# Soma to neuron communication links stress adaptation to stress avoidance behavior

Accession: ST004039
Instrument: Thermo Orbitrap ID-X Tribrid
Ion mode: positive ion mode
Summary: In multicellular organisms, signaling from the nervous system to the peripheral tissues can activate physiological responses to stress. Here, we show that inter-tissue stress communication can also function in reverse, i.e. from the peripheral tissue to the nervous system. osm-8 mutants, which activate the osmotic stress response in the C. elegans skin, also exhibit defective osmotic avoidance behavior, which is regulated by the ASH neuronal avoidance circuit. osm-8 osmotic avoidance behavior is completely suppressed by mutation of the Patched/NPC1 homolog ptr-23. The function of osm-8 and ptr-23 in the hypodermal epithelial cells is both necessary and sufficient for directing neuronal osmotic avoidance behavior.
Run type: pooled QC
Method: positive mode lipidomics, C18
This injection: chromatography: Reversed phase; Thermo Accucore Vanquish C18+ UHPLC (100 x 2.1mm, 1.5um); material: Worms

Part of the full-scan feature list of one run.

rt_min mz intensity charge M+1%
21.69 1024.9259 2.8e5 1 77
21.69 939.8351 2.4e5 1 68
21.69 385.3464 2.3e5 - -
21.69 956.9004 1.8e5 - -
21.69 659.5134 1.6e5 - -
21.72 974.9461 7.7e5 1 77
21.72 965.8513 3.4e5 1 62
21.74 988.9621 4.7e5 1 73
21.74 1038.9410 2.6e5 1 63
21.74 909.8243 2.5e5 - -
21.74 1052.9562 2.1e5 1 62
21.74 924.8837 1.8e5 1 24
21.77 1044.9889 9.9e5 1 77
21.77 288.2533 7.7e5 - -
21.77 1050.9419 2.2e5 1 85
21.79 279.1590 8.0e5 1 21
21.79 1059.0049 5.6e5 1 69
21.79 460.3632 4.3e5 1 34
21.79 979.8664 3.0e5 1 74
21.79 284.2947 2.8e5 1 17
21.79 1064.9575 2.3e5 1 66
21.79 393.2908 2.1e5 - -
21.79 465.3768 1.6e5 - -
21.79 1495.2860 1.5e5 1 81
21.82 892.8691 1.7e6 1 61
21.82 1014.9423 1.2e6 1 82
21.82 920.8955 5.3e5 1 56
21.82 946.9146 3.8e5 1 55
21.82 1026.9423 3.4e5 1 75
21.82 1033.9902 2.5e5 1 37
21.85 1263.1870 9.2e5 1 96
21.85 1040.9575 3.0e5 1 67
21.85 967.8671 1.7e5 1 77
21.87 256.2634 4.1e5 - -
21.87 1048.0058 1.6e5 1 47
21.90 993.8823 1.6e5 1 84
21.95 1028.9577 7.7e5 1 80
21.95 1239.0986 3.4e5 1 98
21.95 1073.0209 2.7e5 1 69
21.97 392.2875 1.6e6 - -
21.97 1253.1145 3.9e5 1 78
21.97 1087.0368 1.8e5 1 86
21.97 1007.8979 1.6e5 1 87
22.00 1042.9736 6.0e5 1 77
22.00 920.9002 2.1e5 - -
22.00 1267.1298 1.8e5 - -
22.02 1056.9886 2.1e5 1 88
22.05 1331.2501 2.2e5 1 90
22.07 1005.9605 5.9e5 1 34
22.11 890.8172 6.6e5 - -
22.11 874.7859 4.8e5 - -
22.11 860.7703 3.9e5 - -
22.11 263.2692 2.9e5 - -
22.11 1268.1334 1.6e5 1 51
22.13 1030.9737 1.6e6 1 79
22.13 1059.0051 5.1e5 1 69
22.13 1281.1461 2.1e5 1 70
22.16 1044.9892 1.0e6 1 78
22.18 1073.0213 3.0e5 1 74
22.18 1071.0053 1.7e5 1 94
22.23 1163.0524 1.6e5 1 73
22.25 1033.9928 2.7e5 1 42
22.37 1073.0210 2.3e5 1 74
22.44 1191.0836 2.8e5 1 81
22.67 1219.1155 2.1e5 1 88
26.03 437.3454 6.2e5 - -
26.09 414.2695 4.0e5 - -
26.09 450.3575 1.9e5 - -
26.13 449.3373 5.9e5 1 30
26.15 413.2660 1.4e6 - -
26.19 310.2352 1.9e5 - -
26.36 351.0014 1.2e6 - -
26.36 515.0075 1.2e6 - -
26.36 281.9521 4.0e5 - -
26.36 271.9729 3.4e5 - -
26.36 363.9551 3.1e5 - -
26.36 344.9845 2.6e5 - -
26.36 262.9815 2.5e5 - -
26.36 284.9723 2.3e5 - -
26.39 280.9542 5.6e5 - -
26.39 362.9573 5.1e5 - -
26.39 556.9956 4.8e5 - -
26.39 638.9988 3.1e5 - -
26.39 296.2080 2.8e5 - -
26.39 282.9496 2.1e5 - -
26.39 364.9526 1.7e5 - -
26.39 444.9603 1.6e5 - -
26.42 292.9596 1.6e5 - -
26.57 271.1150 1.9e5 - -
